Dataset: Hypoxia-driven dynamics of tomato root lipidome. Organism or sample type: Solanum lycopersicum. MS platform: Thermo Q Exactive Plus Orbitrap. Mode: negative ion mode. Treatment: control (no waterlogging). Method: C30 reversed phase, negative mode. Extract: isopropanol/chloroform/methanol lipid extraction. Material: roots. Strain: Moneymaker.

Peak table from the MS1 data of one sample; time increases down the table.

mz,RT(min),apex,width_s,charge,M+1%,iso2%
345.156,0.98,5.5e4,16,-,-,-
169.086,1.01,4.7e5,10,-,-,-
209.081,1.01,4.6e5,8,-,-,-
217.108,1.01,4.5e5,8,-,-,-
117.054,1.01,4.3e5,10,-,-,-
175.097,1.01,3.8e5,8,-,-,-
269.140,1.01,3.5e5,8,-,-,-
257.103,1.01,3.4e5,6,-,-,-
213.113,1.01,3.3e5,10,-,-,-
332.992,1.01,3.3e5,16,-,-,-
183.102,1.01,3.3e5,10,-,-,-
177.055,1.01,3.1e5,8,-,-,-
287.150,1.01,2.7e5,10,-,-,-
243.124,1.01,2.7e5,8,-,-,-
227.092,1.01,2.7e5,13,-,-,-
231.160,1.01,2.6e5,6,-,-,-
219.175,1.01,2.4e5,6,-,-,-
204.066,1.01,2.4e5,8,-,-,-
497.224,1.01,2.3e5,8,-,-,-
164.946,1.01,2.3e5,8,-,-,-
157.086,1.01,2.3e5,10,-,-,-
341.197,1.01,2.1e5,10,-,-,-
323.186,1.01,2.0e5,10,-,-,-
238.072,1.01,2.0e5,10,-,-,-
285.134,1.01,2.0e5,11,-,-,-
207.066,1.01,1.9e5,10,-,-,-
311.187,1.01,1.9e5,10,-,-,-
181.086,1.01,1.9e5,8,-,-,-
163.039,1.01,1.9e5,8,-,-,-
271.155,1.01,1.8e5,8,-,-,-
195.066,1.01,1.8e5,10,-,-,-
103.039,1.01,1.7e5,11,-,-,-
135.044,1.01,1.7e5,6,-,-,-
313.166,1.01,1.6e5,18,-,-,-
287.045,1.01,1.5e5,6,-,-,-
519.109,1.01,1.5e5,11,-,-,-
229.108,1.01,1.5e5,10,-,-,-
143.070,1.01,1.4e5,11,-,-,-
299.186,1.01,1.4e5,11,-,-,-
227.071,1.01,1.3e5,6,-,-,-
115.075,1.01,1.3e5,11,-,-,-
273.134,1.01,1.3e5,10,-,-,-
231.123,1.01,1.3e5,10,-,-,-
147.044,1.01,1.3e5,8,-,-,-
155.070,1.01,1.3e5,10,-,-,-
391.125,1.01,1.3e5,10,-,-,-
122.023,1.01,1.3e5,11,-,-,-
179.070,1.01,1.2e5,8,-,-,-
172.040,1.01,1.2e5,6,-,-,-
393.177,1.01,1.2e5,10,-,-,-
493.229,1.01,1.1e5,8,-,-,-
321.171,1.01,1.1e5,10,-,-,-
357.192,1.01,1.1e5,13,-,-,-
267.088,1.01,1.1e5,10,-,-,-
309.146,1.01,1.1e5,6,-,-,-
267.124,1.01,1.0e5,8,-,-,-
283.109,1.01,1.0e5,8,-,-,-
569.245,1.01,1.0e5,14,-,-,-
197.118,1.01,1.0e5,10,-,-,-
329.161,1.01,9.7e4,18,-,-,-
180.921,1.01,9.7e4,6,-,-,-
243.087,1.01,9.7e4,11,-,-,-
583.260,1.01,9.6e4,6,-,-,-
136.039,1.01,9.6e4,14,-,-,-
205.086,1.01,9.3e4,6,-,-,-
335.162,1.01,9.2e4,10,-,-,-
259.119,1.01,8.5e4,11,-,-,-
297.135,1.01,8.5e4,6,-,-,-
331.122,1.01,8.4e4,8,-,-,-
275.150,1.01,8.2e4,13,-,-,-
345.229,1.01,8.1e4,6,-,-,-
207.102,1.01,8.0e4,6,-,-,-
301.202,1.01,7.8e4,10,-,-,-
289.166,1.01,7.7e4,11,-,-,-
367.176,1.01,7.6e4,6,-,-,-
115.039,1.01,7.5e4,24,-,-,-
343.176,1.01,7.0e4,6,-,-,-
353.161,1.01,6.5e4,6,-,-,-
305.161,1.01,6.2e4,6,-,-,-
182.045,1.01,5.8e4,10,-,-,-
241.144,1.04,4.7e5,11,1,10,-
229.144,1.04,4.2e5,11,-,-,-
287.002,1.04,3.5e5,10,-,-,-
295.155,1.04,3.2e5,14,-,-,-
257.139,1.04,2.5e5,10,-,-,-
363.166,1.04,2.3e5,8,-,-,-
199.133,1.04,2.1e5,8,-,-,-
283.155,1.04,2.1e5,10,-,-,-
168.029,1.04,2.1e5,8,-,-,-
303.145,1.04,2.0e5,8,-,-,-
393.050,1.04,2.0e5,16,-,-,-
315.181,1.04,2.0e5,10,-,-,-
141.091,1.04,1.8e5,14,-,-,-
245.139,1.04,1.8e5,11,-,-,-
343.213,1.04,1.8e5,14,-,-,-
307.155,1.04,1.7e5,10,-,-,-
255.160,1.04,1.7e5,16,-,-,-
297.171,1.04,1.6e5,14,-,-,-
166.050,1.04,1.6e5,14,-,-,-
291.070,1.04,1.5e5,8,-,-,-
217.144,1.04,1.5e5,10,-,-,-
219.123,1.04,1.4e5,8,-,-,-
327.181,1.04,1.3e5,8,-,-,-
311.150,1.04,1.3e5,10,-,-,-
225.055,1.04,1.3e5,6,-,-,-
273.171,1.04,1.0e5,13,-,-,-
285.171,1.04,1.0e5,10,-,-,-
259.155,1.04,9.8e4,8,-,-,-
245.176,1.04,8.0e4,13,-,-,-
287.186,1.04,7.3e4,6,-,-,-
259.192,1.04,7.2e4,10,-,-,-
369.192,1.04,7.0e4,8,-,-,-
127.039,1.04,6.4e4,16,-,-,-
251.017,1.06,3.6e5,8,-,-,-
152.034,1.06,2.9e5,8,-,-,-
316.026,1.06,2.5e5,6,-,-,-
185.117,1.06,2.2e5,8,-,-,-
271.028,1.06,1.8e5,6,-,-,-
305.013,1.06,1.3e5,11,-,-,-
318.042,1.06,1.3e5,6,-,-,-
273.044,1.06,1.2e5,8,-,-,-
317.161,1.06,8.7e4,10,-,-,-
131.914,1.09,3.9e5,10,-,-,-
239.071,1.09,3.9e5,6,-,-,-
299.150,1.09,2.3e5,13,-,-,-
423.164,1.09,1.5e5,8,-,-,-
329.197,1.09,1.0e5,8,-,-,-
245.940,1.09,9.4e4,6,-,-,-
243.160,1.12,3.3e5,13,-,-,-
193.086,1.12,3.3e5,13,-,-,-
421.208,1.12,3.0e5,8,-,-,-
223.134,1.12,2.9e5,6,-,-,-
392.094,1.12,2.6e5,8,-,-,-
251.132,1.12,2.0e5,11,-,-,-
209.154,1.12,1.5e5,11,-,-,-
211.133,1.12,1.3e5,13,-,-,-
307.191,1.12,1.2e5,14,-,-,-
270.207,1.12,7.9e4,6,-,-,-
225.149,1.12,7.6e4,11,-,-,-
209.118,1.12,5.4e4,8,-,-,-
575.325,1.14,4.0e5,5,-,-,-
257.176,1.14,3.3e5,6,-,-,-
201.149,1.14,2.7e5,10,-,-,-
435.223,1.14,2.4e5,8,-,-,-
325.166,1.14,2.4e5,14,-,-,-
329.152,1.14,2.3e5,11,-,-,-
285.207,1.14,2.1e5,11,-,-,-
571.255,1.14,2.0e5,6,-,-,-
591.321,1.14,1.7e5,6,-,-,-
207.138,1.14,1.6e5,6,-,-,-
341.161,1.14,1.2e5,13,-,-,-
281.176,1.14,1.2e5,13,-,-,-
195.138,1.14,1.1e5,11,-,-,-
331.176,1.14,1.1e5,14,-,-,-
451.164,1.14,1.1e5,8,-,-,-
355.176,1.14,8.5e4,18,-,-,-
283.192,1.14,7.8e4,16,-,-,-
213.149,1.14,7.2e4,16,-,-,-
239.060,1.14,6.1e4,13,-,-,-
333.135,1.17,4.6e5,6,-,-,-
414.076,1.17,4.0e5,6,1,39,-
413.078,1.17,2.9e5,6,-,-,-
576.362,1.17,2.7e5,6,-,-,-
429.983,1.17,2.6e5,5,-,-,-
251.165,1.17,2.1e5,16,-,-,-
194.081,1.17,2.1e5,11,-,-,-
349.109,1.17,2.1e5,6,-,-,-
384.047,1.17,1.9e5,8,-,-,-
313.239,1.17,1.9e5,6,-,-,-
271.191,1.17,1.8e5,8,-,-,-
287.223,1.17,1.7e5,11,-,-,-
234.819,1.17,1.4e5,6,-,-,-
242.082,1.17,1.2e5,11,-,-,-
360.276,1.17,1.0e5,10,-,-,-
153.867,1.20,4.6e5,8,-,-,-
135.894,1.20,3.7e5,11,-,-,-
193.815,1.20,3.6e5,6,-,-,-
122.897,1.20,3.1e5,8,-,-,-
160.841,1.20,3.0e5,6,-,-,-
155.864,1.20,2.9e5,8,-,-,-
169.863,1.20,2.8e5,6,-,-,-
293.870,1.20,2.6e5,11,-,-,-
162.838,1.20,2.6e5,5,-,-,-
225.113,1.20,2.4e5,18,-,-,-
265.284,1.20,2.3e5,13,-,-,-
454.018,1.20,1.9e5,8,-,-,-
239.067,1.20,1.8e5,22,-,-,-
132.899,1.20,1.6e5,11,-,-,-
295.736,1.20,1.6e5,6,-,-,-
277.874,1.20,1.5e5,13,-,-,-
355.213,1.20,1.5e5,14,-,-,-
357.228,1.20,1.5e5,16,-,-,-
171.860,1.20,1.5e5,8,-,-,-
137.891,1.20,1.4e5,11,-,-,-
215.165,1.20,1.3e5,24,-,-,-
295.867,1.20,1.1e5,11,-,-,-
150.888,1.20,1.1e5,13,-,-,-
295.191,1.20,6.1e4,11,-,-,-
205.839,1.22,4.6e5,8,-,-,-
255.822,1.22,4.5e5,6,-,-,-
207.836,1.22,4.4e5,6,-,-,-
257.819,1.22,4.3e5,6,-,-,-
170.832,1.22,2.3e5,11,-,-,-
301.166,1.22,1.7e5,27,-,-,-
169.833,1.22,1.4e5,6,-,-,-
167.834,1.22,1.1e5,6,-,-,-
217.865,1.22,9.1e4,6,-,-,-
394.187,1.25,3.0e5,8,1,27,-
179.891,1.25,2.8e5,11,-,-,-
163.896,1.25,2.0e5,11,-,-,-
554.170,1.25,1.9e5,6,1,31,-
660.342,1.25,1.6e5,8,1,58,-
168.835,1.25,1.5e5,11,-,-,-
329.846,1.25,1.2e5,6,-,-,-
314.766,1.25,1.1e5,6,-,-,-
181.888,1.25,1.1e5,10,-,-,-
172.829,1.25,1.0e5,6,-,-,-
418.041,1.25,9.9e4,11,-,-,-
112.980,1.25,9.8e4,17,-,-,-
215.868,1.25,9.8e4,8,-,-,-
288.031,1.25,9.3e4,10,-,-,-
428.069,1.25,9.2e4,11,-,-,-
439.064,1.25,9.0e4,13,-,-,-
135.901,1.25,7.9e4,5,-,-,-
237.149,1.25,7.6e4,13,-,-,-
456.146,1.25,6.9e4,16,-,-,-
279.163,1.28,2.0e5,10,-,-,-
305.048,1.28,1.6e5,19,-,-,-
115.959,1.28,8.1e4,6,-,-,-
165.893,1.28,7.6e4,10,-,-,-
158.990,1.28,7.3e4,53,-,-,-
243.033,1.28,6.9e4,10,-,-,-
306.056,1.28,5.7e4,11,-,-,-
100.924,1.30,4.6e5,22,-,-,-
257.049,1.30,4.3e5,17,-,-,-
147.920,1.30,1.7e5,102,-,-,-
454.130,1.30,9.9e4,17,1,44,-
255.033,1.30,6.9e4,8,-,-,-
102.940,1.30,6.1e4,13,-,-,-
277.145,1.33,7.5e4,20,-,-,-
350.046,1.36,4.1e5,16,1,19,-
300.031,1.36,6.5e4,13,-,-,-
300.052,1.36,5.8e4,16,-,-,-
265.136,1.38,4.0e5,11,-,-,-
265.287,1.38,2.9e5,12,-,-,-
265.013,1.38,1.5e5,9,-,-,-
258.057,1.38,1.2e5,17,-,-,-
416.024,1.38,6.7e4,16,-,-,-
481.202,1.38,6.4e4,8,-,-,-
576.361,1.41,1.2e5,11,-,-,-
630.220,1.41,9.1e4,8,-,-,-
229.180,1.41,7.4e4,12,-,-,-
524.048,1.43,1.0e5,20,1,43,-
315.254,1.43,9.3e4,36,-,-,-
379.141,1.43,7.1e4,17,-,-,-
604.392,1.43,6.0e4,11,-,-,-
265.005,1.46,1.8e5,14,-,-,-
286.051,1.46,9.3e4,14,-,-,-
144.916,1.51,1.1e5,19,-,-,-
148.938,1.51,8.5e4,40,-,-,-
267.196,1.51,5.6e4,19,-,-,-
383.223,1.54,5.7e4,10,-,-,-
116.931,1.54,5.5e4,26,-,-,-
101.932,1.55,4.3e5,34,-,-,-
397.226,1.55,1.3e5,8,1,17,-
115.959,1.55,1.1e5,23,-,-,-
215.845,1.55,1.0e5,50,-,-,-
128.927,1.55,6.5e4,41,-,-,-
688.374,1.58,6.7e4,5,-,-,-
423.275,1.58,6.3e4,6,-,-,-
393.105,1.62,4.1e5,8,1,20,-
221.154,1.62,2.9e5,22,1,16,-
442.107,1.62,2.0e5,8,1,28,-
441.110,1.62,1.3e5,8,-,-,-
438.102,1.62,1.2e5,9,-,-,-
295.228,1.62,1.1e5,29,-,-,-
249.149,1.62,9.0e4,8,-,-,-
267.160,1.62,8.1e4,10,-,-,-
361.167,1.62,7.7e4,8,-,-,-
632.424,1.62,6.4e4,8,-,-,-
441.253,1.62,6.3e4,12,-,-,-
407.172,1.62,6.0e4,8,-,-,-
562.315,1.64,3.6e5,31,1,33,-
291.160,1.64,2.4e5,26,-,-,-
293.165,1.64,1.6e5,10,-,-,-
115.915,1.64,1.0e5,30,-,-,-
132.915,1.64,5.9e4,32,-,-,-
474.262,1.66,4.5e5,21,1,31,-
117.918,1.66,4.2e5,30,-,-,-
233.154,1.66,3.9e5,29,1,17,-
316.062,1.66,2.6e5,18,1,16,-
190.927,1.66,1.8e5,174,-,-,-
102.930,1.66,1.0e5,28,-,-,-
115.923,1.66,9.3e4,43,-,-,-
118.931,1.66,8.6e4,64,-,-,-
415.318,1.66,8.6e4,26,-,-,-
146.938,1.66,7.6e4,42,-,-,-
130.928,1.68,2.9e5,44,-,-,-
271.064,1.68,1.6e5,18,-,-,-
144.928,1.68,1.3e5,273,-,-,-
115.924,1.68,1.3e5,100,-,-,-
293.013,1.68,7.8e4,9,-,-,-
115.878,1.73,1.1e5,12,-,-,-
114.933,1.75,4.2e5,97,-,-,-
112.980,1.75,9.1e4,29,-,-,-
292.164,1.75,5.6e4,22,-,-,-
146.921,1.76,4.4e5,214,1,6,-
160.917,1.76,2.0e5,24,-,-,-
134.920,1.76,1.5e5,34,-,-,-
228.994,1.76,7.3e4,122,-,-,-
216.853,1.76,6.9e4,42,-,-,-
117.924,1.79,1.7e5,94,-,-,-
132.914,1.79,5.6e4,4,-,-,-
193.931,1.79,5.5e4,31,-,-,-
353.200,1.81,1.9e5,21,1,16,-
113.023,1.81,1.1e5,10,-,-,-
148.938,1.83,7.1e4,15,-,-,-
112.946,1.83,6.3e4,6,-,-,-
131.914,1.85,4.5e5,6,-,-,-
374.328,1.89,1.6e5,8,1,24,-
507.272,1.91,7.0e4,16,-,-,-
113.024,1.94,6.1e4,12,-,-,-
128.034,1.96,6.7e4,18,-,-,-
666.060,1.96,5.6e4,15,-,-,-
132.915,1.98,6.6e4,36,-,-,-
131.914,2.00,4.4e5,21,-,-,-
190.920,2.00,3.2e5,207,1,23,-
393.105,2.00,2.9e5,12,1,26,-
146.926,2.00,2.4e5,278,-,-,-
293.344,2.00,1.3e5,9,-,-,-
144.980,2.00,9.3e4,12,-,-,-
112.980,2.00,8.6e4,15,-,-,-
151.988,2.00,7.3e4,137,-,-,-
293.201,2.00,6.8e4,9,-,-,-
101.940,2.02,3.6e5,131,-,-,-
293.212,2.02,2.1e5,23,1,27,-
293.193,2.02,1.7e5,10,-,-,-
146.930,2.02,1.3e5,152,-,-,-
287.904,2.02,1.3e5,37,-,-,-
401.881,2.02,7.2e4,16,1,36,-
143.936,2.02,6.4e4,98,-,-,-
101.932,2.04,4.2e5,38,-,-,-
587.366,2.04,2.2e5,9,1,34,-
293.337,2.04,9.7e4,5,-,-,-
191.919,2.04,9.2e4,143,-,-,-
552.079,2.04,8.2e4,12,1,37,-
299.776,2.04,6.2e4,16,-,-,-
305.216,2.05,4.2e5,18,1,18,-
526.315,2.05,2.5e5,26,1,29,-
250.145,2.05,1.6e5,22,-,-,-
293.018,2.05,1.4e5,9,1,14,-
115.879,2.05,1.0e5,20,-,-,-
144.865,2.05,1.0e5,30,-,-,-
438.102,2.05,9.9e4,11,1,27,-
812.512,2.05,8.1e4,9,-,-,-
112.945,2.05,7.4e4,22,-,-,-
128.927,2.05,7.4e4,38,-,-,-
438.135,2.05,7.3e4,15,-,-,-
330.078,2.05,5.5e4,25,-,-,-
130.928,2.07,2.5e5,13,-,-,-
197.856,2.07,8.2e4,37,-,-,-
116.931,2.07,5.9e4,245,-,-,-
116.924,2.10,7.3e4,3,-,-,-
144.978,2.11,9.3e4,11,-,-,-
438.262,2.12,3.0e5,17,1,22,-
163.896,2.12,1.3e5,90,-,-,-
144.917,2.12,1.2e5,19,-,-,-
115.915,2.12,1.0e5,17,-,-,-
174.925,2.12,1.0e5,84,-,-,-
115.959,2.12,9.8e4,11,-,-,-
116.923,2.14,6.5e4,11,-,-,-
115.915,2.16,1.0e5,20,-,-,-
148.938,2.16,8.0e4,77,-,-,-
144.917,2.19,1.0e5,6,-,-,-
293.870,2.19,8.7e4,37,-,-,-
115.916,2.19,8.7e4,4,-,-,-
258.908,2.19,5.5e4,48,-,-,-
144.916,2.21,1.2e5,24,-,-,-
571.289,2.22,2.4e5,20,1,26,9
383.186,2.29,9.3e4,31,-,-,-
131.914,2.32,3.8e5,8,-,-,-
130.928,2.32,2.5e5,11,-,-,-
269.212,2.33,1.8e5,14,1,23,-
115.915,2.33,9.0e4,7,-,-,-
115.880,2.33,8.9e4,15,-,-,-
374.327,2.36,1.8e5,13,1,28,-
144.978,2.37,9.7e4,10,1,13,-
115.961,2.38,7.9e4,8,-,-,-
144.980,2.38,7.5e4,9,-,-,-
112.980,2.39,5.8e4,21,-,-,-
193.931,2.40,6.1e4,9,-,-,-
144.917,2.41,9.9e4,12,-,-,-
115.915,2.44,9.5e4,13,-,-,-
319.231,2.46,1.6e5,24,-,-,-
100.924,2.47,3.6e5,2,-,-,-
144.867,2.47,8.7e4,9,-,-,-
101.932,2.48,2.9e5,5,-,-,-
342.855,2.48,1.4e5,58,-,-,-
113.023,2.48,8.3e4,17,-,-,-
339.200,2.50,3.7e5,40,-,-,-
